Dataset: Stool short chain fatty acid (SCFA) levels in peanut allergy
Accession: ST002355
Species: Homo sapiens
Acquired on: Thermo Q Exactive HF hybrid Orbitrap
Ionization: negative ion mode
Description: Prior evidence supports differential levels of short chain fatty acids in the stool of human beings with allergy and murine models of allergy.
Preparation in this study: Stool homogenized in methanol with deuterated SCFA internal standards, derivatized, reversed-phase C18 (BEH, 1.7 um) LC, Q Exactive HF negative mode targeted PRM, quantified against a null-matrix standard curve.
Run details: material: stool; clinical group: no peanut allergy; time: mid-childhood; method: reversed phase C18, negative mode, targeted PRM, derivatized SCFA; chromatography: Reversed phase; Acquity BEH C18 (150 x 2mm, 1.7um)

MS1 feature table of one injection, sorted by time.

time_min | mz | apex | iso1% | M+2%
7.47 | 171.831 | 3.7e3 | - | -
7.47 | 286.912 | 6.2e3 | - | -
7.48 | 178.025 | 2.0e4 | - | -
7.48 | 336.891 | 4.1e3 | - | -
7.48 | 391.897 | 3.8e3 | - | -
7.48 | 174.001 | 4.8e3 | - | -
7.49 | 442.148 | 8.9e3 | - | -
7.49 | 325.097 | 6.0e3 | - | -
7.49 | 389.180 | 3.9e3 | - | -
7.49 | 189.888 | 3.9e3 | - | -
7.49 | 241.913 | 3.7e3 | - | -
7.50 | 174.996 | 6.4e3 | - | -
7.50 | 236.912 | 4.0e3 | - | -
7.50 | 235.990 | 8.7e3 | - | -
7.50 | 313.108 | 9.9e3 | - | -
7.50 | 242.874 | 4.1e3 | - | -
7.50 | 168.980 | 4.0e3 | - | -
7.51 | 427.101 | 7.3e3 | - | -
7.51 | 375.844 | 4.1e3 | - | -
7.51 | 361.872 | 1.7e4 | - | -
7.51 | 167.836 | 1.1e4 | - | -
7.51 | 222.911 | 9.3e3 | - | -
7.51 | 154.973 | 6.7e3 | - | -
7.51 | 359.114 | 6.2e3 | - | -
7.51 | 337.889 | 5.9e3 | - | -
7.51 | 261.892 | 4.4e3 | - | -
7.52 | 321.192 | 2.1e4 | - | -
7.52 | 336.081 | 4.8e3 | - | -
7.52 | 171.831 | 4.1e3 | - | -
7.52 | 283.954 | 3.9e3 | - | -
7.52 | 389.891 | 3.9e3 | - | -
7.53 | 407.118 | 4.7e3 | - | -
7.53 | 316.887 | 3.7e3 | - | -
7.53 | 293.126 | 1.3e4 | - | -
7.53 | 199.939 | 4.1e3 | - | -
7.54 | 181.015 | 4.8e3 | - | -
7.54 | 207.975 | 4.2e3 | - | -
7.54 | 174.926 | 3.7e3 | - | -
7.54 | 378.167 | 1.6e4 | 21 | -
7.54 | 235.990 | 8.9e3 | - | -
7.54 | 180.812 | 4.4e3 | - | -
7.54 | 204.041 | 3.9e3 | - | -
7.55 | 422.230 | 2.4e4 | 26 | -
7.55 | 305.918 | 5.8e3 | - | -
7.55 | 371.100 | 4.3e3 | - | -
7.55 | 169.050 | 4.0e3 | - | -
7.55 | 395.961 | 3.7e3 | - | -
7.55 | 286.083 | 7.7e3 | - | -
7.55 | 485.225 | 4.1e3 | - | -
7.55 | 322.195 | 3.7e3 | - | -
7.56 | 420.860 | 4.2e3 | - | -
7.56 | 253.903 | 3.7e3 | - | -
7.56 | 169.833 | 1.2e4 | - | -
7.57 | 204.936 | 3.6e3 | - | -
7.57 | 311.833 | 4.7e3 | - | -
7.57 | 196.943 | 3.9e3 | - | -
7.58 | 203.148 | 1.1e4 | - | -
7.58 | 240.903 | 4.0e3 | - | -
7.58 | 191.930 | 3.9e3 | - | -
7.58 | 235.863 | 7.0e3 | - | -
7.58 | 183.027 | 4.6e3 | - | -
7.58 | 208.036 | 8.3e3 | - | -
7.58 | 385.874 | 4.1e3 | - | -
7.59 | 235.990 | 9.0e3 | - | -
7.59 | 196.025 | 6.4e3 | - | -
7.59 | 174.996 | 6.4e3 | - | -
7.59 | 157.871 | 6.1e3 | - | -
7.59 | 174.926 | 3.7e3 | - | -
7.59 | 379.922 | 3.6e3 | - | -
7.59 | 439.101 | 5.0e3 | - | -
7.59 | 156.915 | 3.9e3 | - | -
7.60 | 365.889 | 6.2e3 | - | -
7.60 | 343.894 | 4.1e3 | - | -
7.60 | 257.819 | 3.6e3 | - | -
7.61 | 364.188 | 1.3e4 | - | -
7.61 | 228.994 | 1.1e4 | - | -
7.61 | 376.168 | 5.3e3 | - | -
7.61 | 287.913 | 4.1e3 | - | -
7.61 | 378.167 | 1.6e4 | 20 | -
7.62 | 159.868 | 3.8e3 | - | -
7.62 | 157.871 | 6.5e3 | - | -
7.62 | 171.831 | 5.3e3 | - | -
7.62 | 388.879 | 4.3e3 | - | -
7.63 | 244.888 | 3.7e3 | - | -
7.63 | 182.988 | 1.1e4 | - | -
7.63 | 371.136 | 9.3e3 | - | -
7.63 | 246.936 | 8.3e3 | - | -
7.63 | 266.078 | 5.4e3 | - | -
7.63 | 411.855 | 5.3e3 | - | -
7.63 | 341.906 | 4.6e3 | - | -
7.63 | 318.952 | 3.8e3 | - | -
7.64 | 350.126 | 3.7e3 | - | -
7.64 | 200.129 | 5.0e3 | - | -
7.64 | 291.875 | 3.9e3 | - | -
7.65 | 235.990 | 8.7e3 | - | -
7.65 | 240.045 | 1.3e4 | - | -
7.65 | 295.882 | 4.7e3 | - | -
7.65 | 163.896 | 8.6e3 | - | -
7.65 | 259.119 | 5.0e3 | - | -
7.66 | 334.066 | 5.8e3 | - | -
